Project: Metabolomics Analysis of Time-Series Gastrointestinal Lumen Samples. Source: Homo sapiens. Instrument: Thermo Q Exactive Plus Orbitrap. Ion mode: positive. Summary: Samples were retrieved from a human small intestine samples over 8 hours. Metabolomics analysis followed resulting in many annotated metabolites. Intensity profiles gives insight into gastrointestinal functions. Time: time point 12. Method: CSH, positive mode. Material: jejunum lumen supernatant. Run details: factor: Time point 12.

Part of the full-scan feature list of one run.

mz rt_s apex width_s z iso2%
341.3179 154 1.4e5 11 - -
214.1453 155 4.8e5 5 - -
454.3908 155 3.4e5 3 1 -
717.4200 155 2.7e5 2 1 -
213.2287 155 1.4e5 6 - -
674.4418 155 1.3e5 5 1 -
214.9576 155 1.3e5 8 - -
546.3553 155 8.0e5 2 1 -
441.2005 155 7.5e5 4 1 -
236.1686 155 6.9e5 4 1 -
367.1956 155 5.8e5 3 1 -
435.1836 155 4.4e5 4 1 -
723.4365 155 3.9e5 2 1 -
518.3239 155 3.8e5 2 1 -
701.4548 155 3.5e5 2 1 -
351.2307 155 3.0e5 3 1 -
431.1721 155 2.3e5 4 1 31
403.2835 155 1.9e5 2 - -
785.4071 155 1.9e5 2 - -
499.1594 155 1.5e5 5 - -
791.4237 155 1.2e5 3 1 -
404.2970 156 2.5e5 3 1 -
140.0688 156 2.0e5 3 - -
682.3664 156 1.4e5 2 - -
510.3935 156 2.1e5 3 1 -
676.4577 156 1.4e5 5 - -
354.3380 157 5.7e5 3 1 -
399.3961 157 5.5e5 3 1 -
488.3133 157 3.9e5 4 1 -
510.2951 157 2.5e5 4 1 -
336.3275 157 1.8e5 3 - -
706.4684 157 1.3e5 3 - -
376.3199 157 2.1e5 3 1 -
336.2909 158 3.2e5 3 1 -
456.3700 158 2.6e5 11 - -
135.1021 159 6.3e5 3 - -
214.0309 159 4.9e5 5 1 -
412.3438 159 3.2e5 11 - -
439.3158 159 2.7e5 3 1 -
356.9107 159 2.0e5 5 - -
295.3006 159 1.3e5 2 - -
440.3752 159 1.2e5 13 1 -
270.2804 159 3.8e5 3 1 -
220.9352 159 2.6e5 6 - -
288.9233 160 4.9e5 6 - -
430.3908 160 2.2e5 3 - -
593.2784 160 4.1e5 3 1 -
188.0552 160 1.8e5 29 - -
415.2381 160 1.8e5 3 - -
362.9278 160 1.2e5 4 - -
674.4658 161 9.5e5 3 1 13
702.4972 161 7.8e5 3 1 14
331.2858 161 4.7e5 3 1 -
695.3949 161 3.5e5 3 1 11
683.5460 161 2.5e5 2 1 -
369.2416 161 1.8e5 3 - -
278.8944 161 1.6e5 5 - -
551.2140 161 1.5e5 2 - -
214.1062 161 4.0e5 35 - -
348.3122 161 2.2e5 3 - -
483.2260 161 1.8e5 2 - -
421.2550 161 1.8e5 3 - -
313.2749 161 1.6e5 3 - -
413.2680 161 1.6e5 6 1 -
691.5324 161 1.5e5 2 - -
216.9237 161 1.5e5 6 - -
259.1486 162 6.1e5 93 1 -
226.9523 162 4.3e5 6 - -
468.3468 162 2.5e5 5 - -
343.3333 162 1.8e5 13 - -
717.5482 162 4.1e5 2 1 -
716.5524 162 1.3e5 2 - -
709.5623 162 1.3e5 2 - -
135.1021 163 7.0e5 7 - -
509.2420 163 2.2e5 3 - -
538.3890 163 1.1e6 4 1 -
441.2540 163 4.1e5 6 1 -
447.2710 163 3.1e5 5 - -
680.4524 163 3.0e5 2 1 -
765.6451 163 2.3e5 2 - -
808.6869 163 1.3e5 2 - -
522.3577 164 3.1e5 4 - -
676.4581 164 1.6e5 2 - -
520.3416 164 1.5e5 3 - -
400.3802 164 1.5e5 3 - -
214.1482 164 6.4e5 30 - -
214.0747 164 4.2e5 3 - -
765.5467 164 3.1e5 3 1 -
699.4895 164 3.1e5 3 1 -
1055.7849 164 2.2e5 3 1 -
737.6134 165 9.9e5 4 - -
140.0688 165 7.9e5 4 - -
395.2573 165 7.1e5 3 1 -
236.1686 165 6.4e5 5 1 -
247.2432 165 3.7e5 3 - -
554.4218 165 2.7e5 1 - -
721.5814 165 2.3e5 3 1 -
797.5481 165 2.3e5 4 1 -
283.2647 165 2.0e5 4 - -
732.5693 165 1.6e5 2 - -
